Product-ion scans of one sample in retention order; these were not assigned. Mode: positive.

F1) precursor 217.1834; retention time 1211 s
# mass/charge  rel_int
111.1186  100
129.1300  22
183.1050  21
173.0835  17
155.0720  15
151.0775  13
129.0713  13
202.9925  11
169.0892  10
111.0456  10

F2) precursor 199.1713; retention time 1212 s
# mass/charge  rel_int
170.9821  100
111.1189  83
153.0111  76
183.0841  46
134.9989  38
167.0285  36
171.0257  35
123.0825  33
152.9729  32
105.0355  30

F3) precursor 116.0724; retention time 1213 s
# mass/charge  rel_int
116.0727  100
98.0723  1
100.9949  1
98.9866  1
99.0455  1
97.0679  1
100.0766  1

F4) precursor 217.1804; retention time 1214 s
# mass/charge  rel_int
111.1189  100
129.1293  20
173.0840  19
183.1045  19
155.0731  15
169.0892  12
129.0700  12
202.9921  11
125.0985  11
111.0459  10

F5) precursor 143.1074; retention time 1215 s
# mass/charge  rel_int
125.0984  100
143.1080  56
107.0875  53
125.0634  33
111.0557  29
116.0719  28
127.0782  25
124.0596  21
125.0356  21
111.0227  19

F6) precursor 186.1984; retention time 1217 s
# mass/charge  rel_int
141.0161  100
107.0872  76
109.1032  57
133.1040  50
123.1190  47
141.1407  37
151.1145  33
186.1958  21
109.0666  17
105.0720  16

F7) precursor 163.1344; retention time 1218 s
# mass/charge  rel_int
145.0679  100
105.0355  99
121.0664  83
149.0320  70
117.0723  62
129.0573  34
122.0987  32
115.0422  30
147.0749  24
127.0777  24

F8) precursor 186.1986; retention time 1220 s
# mass/charge  rel_int
141.0161  100
107.0874  78
133.1035  55
109.1029  55
123.1188  51
151.1141  39
141.1407  27
169.1248  20
105.0721  18
172.9825  17

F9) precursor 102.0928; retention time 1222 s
# mass/charge  rel_int
102.0933  100
102.1291  36
101.0807  12
102.0685  1
101.1155  1

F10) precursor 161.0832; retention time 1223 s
# mass/charge  rel_int
133.0670  100
144.0677  64
129.0568  51
115.0773  34
101.0612  21
143.1088  21
111.0463  20
117.0725  17
116.0727  13
143.0854  12

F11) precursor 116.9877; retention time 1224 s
# mass/charge  rel_int
100.1141  100
100.0773  25
115.0554  15
99.0462  7

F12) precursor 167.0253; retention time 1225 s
# mass/charge  rel_int
111.0225  100
153.0097  16
134.9989  12
116.9879  10
139.0543  8
120.0827  5
138.9935  5

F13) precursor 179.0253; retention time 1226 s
# mass/charge  rel_int
105.0355  100
163.0782  99
179.0268  81
165.0102  78
129.0566  65
119.0873  58
161.0987  50
161.0318  44
151.0461  43
161.1352  42

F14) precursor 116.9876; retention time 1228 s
# mass/charge  rel_int
100.1140  100
100.0774  25
115.0568  7
99.0479  6

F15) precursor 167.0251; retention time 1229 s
# mass/charge  rel_int
111.0226  100
153.0098  15
134.9988  12
116.9879  9
139.0542  9
120.0834  6
138.9940  5
105.0355  4

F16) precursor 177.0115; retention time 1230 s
# mass/charge  rel_int
149.0256  100
163.0479  70
167.0265  26
129.0570  23
159.0818  22
115.0780  19
131.0877  18
162.9624  16
111.0464  15
161.0839  14

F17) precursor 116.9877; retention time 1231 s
# mass/charge  rel_int
100.1140  100
100.0773  30
115.0542  11
99.0449  6

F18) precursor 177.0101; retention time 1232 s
# mass/charge  rel_int
149.0255  100
163.0482  91
167.0276  29
129.0564  22
159.0828  20
162.9616  18
121.1028  16
115.0775  15
131.0881  15
158.9664  15

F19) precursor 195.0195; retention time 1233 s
# mass/charge  rel_int
167.0261  100
179.0263  80
149.0147  54
165.0105  47
161.0988  43
183.0208  41
163.0429  34
195.0203  28
163.0774  27
179.1097  23

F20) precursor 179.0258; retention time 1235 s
# mass/charge  rel_int
179.0264  100
105.0354  87
163.0777  84
165.0107  67
119.0877  45
161.0985  39
161.1348  37
151.0304  36
151.0461  36
121.0667  35

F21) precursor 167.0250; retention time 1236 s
# mass/charge  rel_int
111.0225  100
153.0097  31
134.9992  25
116.9878  20
120.0832  12
138.9933  11
105.0355  9
139.0541  8
120.9829  6
135.0464  5

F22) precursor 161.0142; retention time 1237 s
# mass/charge  rel_int
133.0670  100
144.0675  59
115.0773  34
129.0575  31
111.0458  27
143.1087  24
117.0718  17
101.0612  13
143.0871  12
115.0559  11

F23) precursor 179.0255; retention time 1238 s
# mass/charge  rel_int
105.0355  100
179.0266  99
163.0783  95
165.0101  91
119.0876  55
161.0970  50
165.0395  46
129.0571  45
151.0453  44
161.0327  44

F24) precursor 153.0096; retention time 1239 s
# mass/charge  rel_int
153.0096  100
134.9987  75
116.9881  51
138.9936  28
120.9827  25
121.0402  18
135.0469  17
139.0292  17
135.1046  17
136.0767  12

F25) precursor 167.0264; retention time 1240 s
# mass/charge  rel_int
111.0225  100
153.0098  43
134.9987  31
116.9879  24
120.0828  13
138.9936  12
120.9829  10
139.0539  9
105.0357  7
121.0871  5

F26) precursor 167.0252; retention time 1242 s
# mass/charge  rel_int
111.0226  100
153.0098  14
134.9985  11
139.0542  9
116.9879  8
120.0828  4
138.9937  4

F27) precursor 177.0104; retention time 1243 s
# mass/charge  rel_int
149.0254  100
163.0483  71
167.0261  52
129.0562  34
159.0815  29
115.0773  27
161.0858  20
111.0455  20
143.0732  20
131.0869  19

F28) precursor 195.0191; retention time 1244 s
# mass/charge  rel_int
167.0260  100
149.0150  53
195.0200  47
163.0422  25
163.0780  23
181.0120  20
161.0989  18
177.0107  18
131.0038  15
177.1669  15

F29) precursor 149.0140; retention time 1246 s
# mass/charge  rel_int
131.0515  100
132.1037  66
116.0722  58
105.0351  45
105.0716  22
115.0772  21
121.1032  21
103.0555  19
116.9876  19
130.0859  15

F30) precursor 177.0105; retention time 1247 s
# mass/charge  rel_int
149.0250  100
163.0483  83
167.0262  58
129.0569  40
159.0829  28
115.0775  23
131.0887  21
143.0729  21
161.0844  20
111.0456  19

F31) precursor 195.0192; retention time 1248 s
# mass/charge  rel_int
167.0260  100
149.0146  52
195.0199  49
181.0121  21
163.0423  20
163.0782  20
177.0105  19
131.0039  16
161.0988  13
162.9626  12

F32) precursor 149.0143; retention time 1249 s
# mass/charge  rel_int
131.0516  100
132.1044  54
116.0729  37
105.0359  30
105.0718  18
130.0513  18
121.1029  18
103.0558  17
115.0415  15
113.0622  14

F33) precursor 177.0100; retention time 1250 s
# mass/charge  rel_int
149.0246  100
163.0483  78
167.0262  53
129.0569  47
159.0816  29
111.0453  22
115.0774  21
161.0867  19
162.9611  19
143.0729  18

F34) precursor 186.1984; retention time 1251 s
# mass/charge  rel_int
141.0161  100
107.0874  66
133.1035  46
109.1028  45
123.1186  42
151.1146  30
105.0717  17
172.9828  14
169.1255  13
109.0667  12

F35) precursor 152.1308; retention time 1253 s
# mass/charge  rel_int
134.9994  100
135.1042  94
116.9878  74
135.0459  50
138.9937  37
120.9825  32
109.0671  31
117.0931  28
107.0878  26
121.0397  18

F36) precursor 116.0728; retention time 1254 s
# mass/charge  rel_int
116.0726  100
100.9952  2
100.0802  2
97.0826  1
114.0938  1
99.0449  1
98.0710  1
97.0645  1

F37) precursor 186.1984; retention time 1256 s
# mass/charge  rel_int
141.0163  100
107.0876  66
109.1031  48
123.1191  44
133.1036  43
151.1147  30
141.1410  29
172.9803  16
186.1974  16
109.0665  15

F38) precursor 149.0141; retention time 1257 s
# mass/charge  rel_int
131.0516  100
132.1030  53
116.0726  40
105.0357  38
115.0418  22
103.0559  18
130.0521  16
131.0848  15
105.0712  14
121.1040  13

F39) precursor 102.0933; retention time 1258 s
# mass/charge  rel_int
102.0934  100
102.1296  44
101.0808  13
101.1104  1
102.0625  1

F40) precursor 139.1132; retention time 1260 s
# mass/charge  rel_int
121.0418  100
139.1140  53
121.1034  11
122.0453  5

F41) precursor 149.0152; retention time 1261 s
# mass/charge  rel_int
131.0513  100
132.1044  69
116.0728  43
105.0351  42
103.0563  24
121.1025  24
134.9986  20
131.0869  19
115.0417  17
130.0538  17

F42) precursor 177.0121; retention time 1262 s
# mass/charge  rel_int
149.0251  100
163.0485  65
167.0260  41
129.0577  29
159.0828  23
115.0773  20
161.0849  18
131.0883  17
162.9612  15
111.0459  14

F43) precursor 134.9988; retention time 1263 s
# mass/charge  rel_int
109.0127  100
107.0512  75
116.0732  28
107.0869  24
134.9998  23
117.0736  20
121.9677  20
103.0439  14
116.9875  14
133.0303  13

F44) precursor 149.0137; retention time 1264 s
# mass/charge  rel_int
131.0518  100
132.1038  56
105.0354  42
116.0729  35
103.0567  25
121.1033  18
130.0521  14
105.0719  13
131.0852  13
134.9989  13

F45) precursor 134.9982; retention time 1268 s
# mass/charge  rel_int
121.0417  100
114.0933  21
116.0726  16
109.0126  15
121.1019  9
133.0678  8
105.0719  7
115.0778  7
109.0669  5
107.0507  4

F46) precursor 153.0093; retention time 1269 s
# mass/charge  rel_int
153.0096  100
134.9988  76
116.9880  56
138.9942  30
120.9827  26
135.1050  26
135.0463  19
139.0285  14
121.0383  12
136.0768  11

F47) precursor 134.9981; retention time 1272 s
# mass/charge  rel_int
109.0121  100
107.0508  72
116.0723  36
107.0879  33
117.0749  22
133.0310  17
135.0005  16
103.0401  16
116.9866  15
108.0838  14

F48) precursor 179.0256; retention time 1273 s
# mass/charge  rel_int
179.0265  100
105.0355  94
165.0100  89
163.0782  85
151.0462  49
119.0876  45
129.0564  45
161.0313  44
161.0957  44
121.0669  32

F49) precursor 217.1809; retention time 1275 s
# mass/charge  rel_int
111.1187  100
173.0849  19
129.1305  19
183.1044  18
202.9926  15
129.0704  13
155.0737  12
169.0895  11
151.0781  11
184.9832  11

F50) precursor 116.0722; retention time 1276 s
# mass/charge  rel_int
116.0726  100
99.0476  2
98.0720  1
114.0913  1
100.0796  1

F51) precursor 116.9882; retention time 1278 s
# mass/charge  rel_int
100.1138  100
100.0778  31
115.0537  13
99.0462  7
101.0617  5
98.0729  4

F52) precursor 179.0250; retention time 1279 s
# mass/charge  rel_int
179.0260  100
163.0777  88
105.0351  81
165.0105  80
151.0466  41
119.0879  41
161.0979  36
161.0321  36
161.1350  31
151.0317  31

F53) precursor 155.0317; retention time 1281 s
# mass/charge  rel_int
110.0729  100
141.0166  64
109.1031  60
139.1137  53
137.0985  33
121.1034  26
111.0832  22
119.0878  21
137.1347  15
123.0543  12

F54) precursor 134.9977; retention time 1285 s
# mass/charge  rel_int
109.0127  100
107.0504  62
116.0730  29
107.0872  28
117.0752  24
121.9673  18
116.9874  17
134.9992  15
133.0306  14
121.0917  14

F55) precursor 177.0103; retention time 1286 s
# mass/charge  rel_int
149.0253  100
163.0481  71
129.0573  38
167.0266  38
159.0830  23
131.0882  17
162.9615  15
115.0774  15
158.9664  14
161.0842  13

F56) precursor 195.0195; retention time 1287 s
# mass/charge  rel_int
167.0260  100
149.0148  52
195.0200  45
163.0427  23
163.0779  20
181.0121  20
177.0108  17
131.0036  17
161.0992  16
177.1670  14

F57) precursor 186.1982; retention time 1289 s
# mass/charge  rel_int
141.0163  100
107.0878  87
133.1038  59
109.1033  56
123.1190  55
141.1409  41
151.1145  40
186.1975  23
172.9819  23
105.0720  19

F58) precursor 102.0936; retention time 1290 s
# mass/charge  rel_int
102.0929  100
102.1301  47
101.0814  11
102.0634  1

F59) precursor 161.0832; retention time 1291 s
# mass/charge  rel_int
133.0667  100
144.0678  64
129.0568  53
115.0770  31
111.0456  25
101.0616  21
143.1081  21
117.0715  15
143.0871  14
125.0981  12

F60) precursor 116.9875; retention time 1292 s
# mass/charge  rel_int
100.1137  100
100.0779  20
115.0558  18
100.9946  6
101.0605  4

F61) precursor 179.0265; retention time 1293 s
# mass/charge  rel_int
179.0264  100
105.0356  78
165.0100  72
163.0789  66
129.0568  38
119.0868  37
161.0971  34
161.0322  33
151.0304  33
151.0449  32

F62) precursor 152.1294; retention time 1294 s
# mass/charge  rel_int
134.9987  100
116.9876  80
135.1041  68
138.9940  43
135.0464  32
109.0666  29
120.9833  29
107.0871  25
139.0299  20
117.0925  19

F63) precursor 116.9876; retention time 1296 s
# mass/charge  rel_int
100.1137  100
100.0780  39
115.0564  17
99.0499  4

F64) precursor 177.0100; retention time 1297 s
# mass/charge  rel_int
149.0253  100
163.0477  85
167.0265  40
129.0565  34
159.0827  22
162.9622  20
115.0772  17
158.9651  17
143.0732  16
161.0849  15

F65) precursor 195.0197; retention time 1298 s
# mass/charge  rel_int
167.0259  100
149.0148  47
195.0200  45
163.0430  22
163.0784  22
181.0127  20
161.0991  18
177.0103  17
177.1670  16
131.0042  15

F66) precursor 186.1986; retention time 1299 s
# mass/charge  rel_int
141.0159  100
107.0876  75
133.1036  63
109.1030  60
123.1191  51
141.1408  44
151.1147  44
186.1962  24
172.9822  18
109.0665  17

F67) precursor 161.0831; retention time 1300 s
# mass/charge  rel_int
133.0668  100
129.0570  75
144.0683  71
115.0770  39
101.0617  30
143.1080  25
111.0460  22
117.0715  18
143.0867  14
116.0735  13

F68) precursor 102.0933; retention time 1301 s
# mass/charge  rel_int
102.0934  100
102.1299  53
101.0800  14

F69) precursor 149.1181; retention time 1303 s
# mass/charge  rel_int
131.0513  100
132.1039  72
105.0351  46
116.0724  33
103.0556  26
121.1025  17
132.0811  16
115.0410  15
131.0884  13
113.0624  12

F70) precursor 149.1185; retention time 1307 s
# mass/charge  rel_int
131.0516  100
132.1042  62
105.0348  51
116.0727  31
103.0565  28
121.1047  20
105.0709  18
114.0934  16
115.0413  15
134.9983  13

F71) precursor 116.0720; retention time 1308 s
# mass/charge  rel_int
116.0726  100
99.0448  1
98.0725  1
100.9940  1
100.0769  1

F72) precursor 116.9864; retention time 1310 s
# mass/charge  rel_int
100.1139  100
100.0771  29
115.0572  11
101.0629  6
99.0470  6

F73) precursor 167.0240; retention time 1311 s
# mass/charge  rel_int
111.0226  100
153.0096  41
134.9988  34
116.9877  22
138.9935  12
139.0536  9
120.9829  9
120.0828  8
105.0349  6

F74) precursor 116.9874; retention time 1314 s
# mass/charge  rel_int
100.1140  100
100.0781  35
115.0540  12
99.0468  7

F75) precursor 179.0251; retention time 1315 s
# mass/charge  rel_int
179.0270  100
163.0785  79
105.0352  70
165.0113  67
161.0316  43
119.0879  38
161.0974  37
151.0456  36
121.0667  31
151.0303  30

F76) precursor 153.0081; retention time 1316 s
# mass/charge  rel_int
153.0098  100
134.9988  78
116.9880  55
138.9936  38
120.9830  23
135.1048  21
135.0466  16
139.0291  12
121.0401  12
107.0867  10

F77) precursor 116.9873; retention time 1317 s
# mass/charge  rel_int
100.1142  100
100.0769  32
115.0569  15
99.0466  5

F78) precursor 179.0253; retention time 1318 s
# mass/charge  rel_int
179.0265  100
165.0112  86
105.0352  71
163.0781  63
151.0453  44
161.0319  42
119.0878  39
161.0979  31
121.0665  26
161.1345  24

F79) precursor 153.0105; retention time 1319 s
# mass/charge  rel_int
153.0095  100
134.9986  79
116.9880  57
138.9942  34
120.9829  24
135.1035  19
135.0463  17
139.0303  13
121.0398  10
107.0872  10

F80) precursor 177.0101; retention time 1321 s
# mass/charge  rel_int
149.0248  100
163.0481  84
167.0263  43
159.0823  25
129.0569  25
162.9605  20
115.0770  18
111.0457  16
161.0847  16
143.0728  16

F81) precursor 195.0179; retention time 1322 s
# mass/charge  rel_int
167.0258  100
149.0146  51
195.0201  46
163.0422  20
163.0780  20
181.0119  19
177.0105  17
161.0987  16
131.0035  16
177.1664  13

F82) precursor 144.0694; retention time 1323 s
# mass/charge  rel_int
144.0700  100
125.0991  36
127.0763  33
116.0724  26
107.0873  21
127.0423  17
127.1146  16
121.9679  15
109.0312  15
113.0617  15

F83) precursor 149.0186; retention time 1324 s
# mass/charge  rel_int
131.0521  100
132.1045  79
105.0356  48
116.0727  43
134.9984  23
130.0519  21
115.0418  21
130.0886  19
132.0815  18
116.9873  18

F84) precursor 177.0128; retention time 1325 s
# mass/charge  rel_int
163.0483  100
149.0248  91
167.0259  53
121.1032  35
129.0570  26
115.0772  22
159.0825  21
162.9618  18
111.0455  16
161.0836  16

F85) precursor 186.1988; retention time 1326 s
# mass/charge  rel_int
141.0163  100
107.0874  55
133.1039  52
109.1030  45
123.1190  35
151.1143  30
172.9823  15
105.0722  13
169.1246  12
109.0671  10

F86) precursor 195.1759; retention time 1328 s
# mass/charge  rel_int
177.1670  100
167.0260  63
121.1033  34
149.0150  32
163.0421  17
161.0985  15
163.0783  14
137.1348  13
181.0117  12
107.0875  12

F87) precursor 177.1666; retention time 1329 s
# mass/charge  rel_int
163.0477  100
177.1665  85
149.0251  81
121.1033  69
167.0264  41
129.0576  29
107.0875  26
115.0773  23
159.0830  22
143.0723  21

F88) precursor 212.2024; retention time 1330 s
# mass/charge  rel_int
177.1671  100
121.1032  86
195.1255  41
133.0879  31
195.0198  26
167.0259  25
107.0873  25
135.1190  25
137.1347  22
109.1031  21

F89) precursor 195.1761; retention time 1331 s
# mass/charge  rel_int
177.1673  100
167.0256  81
149.0146  40
121.1033  33
163.0425  18
163.0780  17
161.0989  16
181.0125  16
137.1346  13
107.0873  13

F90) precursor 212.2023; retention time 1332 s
# mass/charge  rel_int
177.1671  100
121.1031  79
195.1254  63
133.0884  50
195.0196  47
167.0252  42
107.0875  29
179.0262  28
135.1188  24
149.0621  22

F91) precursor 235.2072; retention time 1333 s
# mass/charge  rel_int
235.2086  100
217.1970  85
111.1187  84
129.1300  43
175.1517  29
112.1221  28
177.1670  28
221.0715  27
109.1032  24
173.0837  24

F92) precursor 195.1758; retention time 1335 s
# mass/charge  rel_int
177.1671  100
167.0259  56
121.1031  35
149.0148  29
107.0873  14
163.0430  14
163.0781  14
137.1351  13
161.0987  12
181.0114  11

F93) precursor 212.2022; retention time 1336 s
# mass/charge  rel_int
177.1670  100
121.1033  89
195.1254  30
107.0872  28
135.1191  24
133.0884  23
137.1345  21
109.1031  20
195.0200  20
167.0250  18

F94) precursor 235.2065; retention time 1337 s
# mass/charge  rel_int
235.2085  100
217.1978  78
111.1188  64
129.1296  33
175.1513  32
177.1670  29
191.1822  25
109.1028  24
112.1220  23
217.1098  19

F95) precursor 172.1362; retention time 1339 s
# mass/charge  rel_int
158.9650  100
109.1029  94
155.1093  82
141.0159  78
126.9466  60
137.0988  54
112.9674  36
144.9501  32
139.1166  29
157.9713  27

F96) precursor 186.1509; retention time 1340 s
# mass/charge  rel_int
141.0164  100
133.1033  97
107.0876  76
109.1031  58
123.1188  50
151.1138  48
105.0723  26
111.0817  19
153.0101  18
109.0668  17

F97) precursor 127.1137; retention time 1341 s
# mass/charge  rel_int
109.1032  100
109.0761  25
109.0305  15
110.1072  4

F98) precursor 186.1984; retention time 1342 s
# mass/charge  rel_int
141.0162  100
107.0875  56
133.1031  53
109.1035  49
141.1408  47
123.1189  41
151.1147  29
186.1980  25
105.0716  20
115.1255  18

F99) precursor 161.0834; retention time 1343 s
# mass/charge  rel_int
133.0672  100
129.0572  87
144.0678  70
101.0620  46
115.0775  43
111.0458  30
143.1081  21
117.0712  18
143.0856  17
130.0533  15

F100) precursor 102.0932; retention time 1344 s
# mass/charge  rel_int
102.0931  100
102.1297  52
101.0808  17
102.0571  2
102.0178  1

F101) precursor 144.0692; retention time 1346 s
# mass/charge  rel_int
125.0979  100
127.0777  99
116.0726  62
109.1021  53
107.0877  45
127.0439  40
113.0625  35
121.9686  34
127.1137  27
125.0653  27

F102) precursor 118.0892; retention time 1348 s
# mass/charge  rel_int
118.0881  100
100.1140  52
100.0776  12
115.0553  3

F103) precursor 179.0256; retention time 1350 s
# mass/charge  rel_int
179.0264  100
105.0351  80
163.0780  71
165.0101  63
129.0573  48
161.0318  40
119.0878  39
165.0412  38
161.0973  37
151.0334  35

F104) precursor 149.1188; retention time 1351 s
# mass/charge  rel_int
131.0511  100
132.1045  60
105.0351  36
116.0731  30
103.0554  29
115.0409  22
121.1018  15
134.9972  14
131.0889  13
133.0676  12

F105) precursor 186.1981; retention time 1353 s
# mass/charge  rel_int
141.0162  100
107.0874  65
133.1034  64
141.1410  60
109.1028  55
123.1192  44
151.1148  34
186.1986  28
115.1248  23
155.1563  18

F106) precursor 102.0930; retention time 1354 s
# mass/charge  rel_int
102.0930  100
102.1293  45
101.0802  14
102.0562  1

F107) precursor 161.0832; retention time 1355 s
# mass/charge  rel_int
133.0668  100
129.0572  80
144.0677  69
115.0775  44
101.0617  37
111.0458  30
143.1092  20
117.0720  19
143.0862  13
115.0566  13

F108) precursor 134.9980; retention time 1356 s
# mass/charge  rel_int
109.0127  100
107.0515  54
116.0724  36
107.0869  31
133.0303  20
117.0721  20
134.9991  15
116.9868  13
103.0407  13
121.9685  11

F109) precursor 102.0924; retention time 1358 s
# mass/charge  rel_int
102.0933  100
95.0250  1
100.0770  1

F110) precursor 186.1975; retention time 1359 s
# mass/charge  rel_int
141.0159  100
133.1034  78
107.0875  77
109.1030  59
123.1187  53
151.1148  39
105.0720  24
169.1252  18
172.9821  17
109.0677  15

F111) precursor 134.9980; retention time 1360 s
# mass/charge  rel_int
109.0124  100
107.0514  66
116.0726  40
107.0861  33
117.0746  28
134.9991  22
133.0286  18
103.0407  16
119.0848  12
116.9880  12

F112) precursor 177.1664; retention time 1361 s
# mass/charge  rel_int
163.0484  100
149.0250  98
129.0569  75
167.0259  42
177.1667  35
115.0772  32
121.1032  29
161.0840  25
143.0732  22
159.0821  22

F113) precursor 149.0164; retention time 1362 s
# mass/charge  rel_int
131.0511  100
132.1037  50
105.0351  37
116.0722  36
103.0550  22
130.0520  16
105.0720  16
121.1033  16
115.0424  13
130.0885  13

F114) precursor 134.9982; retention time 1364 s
# mass/charge  rel_int
121.0417  100
114.0935  19
116.0730  16
109.0127  13
121.1020  8
105.0719  7
133.0676  7
115.0776  6
109.0666  5
107.0506  4

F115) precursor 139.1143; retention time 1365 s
# mass/charge  rel_int
121.0416  100
139.1143  37
121.1031  8
122.0453  5

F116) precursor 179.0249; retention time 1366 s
# mass/charge  rel_int
179.0263  100
163.0783  61
105.0353  60
165.0103  56
161.0974  33
151.0447  31
151.0316  31
161.0316  31
119.0879  29
129.0569  24

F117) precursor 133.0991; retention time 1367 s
# mass/charge  rel_int
116.0728  100
114.0935  15
105.0720  11
133.1023  11
115.0840  10
115.0556  4
117.0745  4

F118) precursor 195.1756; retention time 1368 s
# mass/charge  rel_int
177.1670  100
167.0259  56
121.1032  34
149.0147  27
163.0426  13
137.1348  12
107.0875  12
181.0119  11
163.0777  11
161.0984  11

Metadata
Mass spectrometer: Bruker qTOF
Preparation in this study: 1 micromolar amino acid standard mix analysed on a Bruker HD qTOF.
Material: amino acid standard mix, 1 micromolar
Run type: standard
Data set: amino acid standard
Keywords: Amino acid standard
Accession: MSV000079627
